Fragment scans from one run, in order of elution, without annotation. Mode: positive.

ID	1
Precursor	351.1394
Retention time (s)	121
m/z;RA
191.0566;18
215.0153;10
219.0548;17
237.0610;33
273.0708;18
307.1056;35
307.1467;10
333.0232;17
349.1832;10
351.1403;100
//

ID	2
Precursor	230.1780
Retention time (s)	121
m/z;RA
112.1130;11
140.1102;29
158.1159;10
183.0356;12
191.0640;9
206.0375;18
214.9969;12
221.9236;10
222.0725;8
230.1784;100
//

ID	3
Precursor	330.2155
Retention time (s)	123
m/z;RA
120.0830;18
145.0867;10
209.0732;9
258.8994;10
276.9164;12
294.9173;17
312.9251;19
313.1848;100
314.1901;13
315.1991;9
//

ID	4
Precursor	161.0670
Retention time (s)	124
m/z;RA
100.9900;1
117.0394;2
125.9854;1
126.0450;6
135.0508;1
137.0161;1
139.0523;18
148.0574;5
161.0654;100
//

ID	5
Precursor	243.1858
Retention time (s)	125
m/z;RA
81.0689;17
102.0932;100
102.1119;22
161.0710;19
176.0692;30
212.9220;16
231.0203;15
232.9314;17
240.9366;20
243.1821;18
//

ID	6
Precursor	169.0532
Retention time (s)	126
m/z;RA
124.0581;15
126.0556;11
131.9760;12
132.9056;10
132.9785;11
134.9435;13
138.0342;16
139.0504;12
147.0356;16
169.0518;100
//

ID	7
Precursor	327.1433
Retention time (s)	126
m/z;RA
175.0522;10
193.0654;18
195.0608;10
232.0739;4
238.0764;4
283.1814;12
307.1333;100
308.1360;13
308.9116;5
327.1411;28
//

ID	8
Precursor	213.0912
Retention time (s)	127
m/z;RA
133.9825;6
139.0556;5
151.0366;4
160.0581;18
169.0614;4
176.9783;4
191.0747;13
193.0331;4
206.9884;6
213.0874;100
//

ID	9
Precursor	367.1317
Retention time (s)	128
m/z;RA
189.0432;5
207.0550;6
233.0693;9
251.0803;10
277.0962;17
321.1221;100
322.1265;13
367.1270;4
//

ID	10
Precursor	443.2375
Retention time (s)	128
m/z;RA
161.0654;100
162.0673;6
302.1488;38
//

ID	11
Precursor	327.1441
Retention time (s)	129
m/z;RA
193.0670;14
195.0638;7
263.1061;5
283.1724;10
307.1313;100
308.1374;25
309.1426;4
327.1408;22
//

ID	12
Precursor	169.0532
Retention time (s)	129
m/z;RA
89.0581;8
116.9598;6
125.0601;9
134.9752;7
147.0379;20
151.0276;7
160.9887;7
169.0512;100
//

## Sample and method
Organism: Homo sapiens
MS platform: maXis
Study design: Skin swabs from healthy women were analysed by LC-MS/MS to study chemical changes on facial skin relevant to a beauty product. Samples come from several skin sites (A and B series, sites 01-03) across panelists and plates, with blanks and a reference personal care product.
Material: facial skin swab
Extract: ethanol-water 1:1
Clinical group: healthy
Method: C18 reverse phase, ESI positive, maXis
Project: Shiseido skin samples
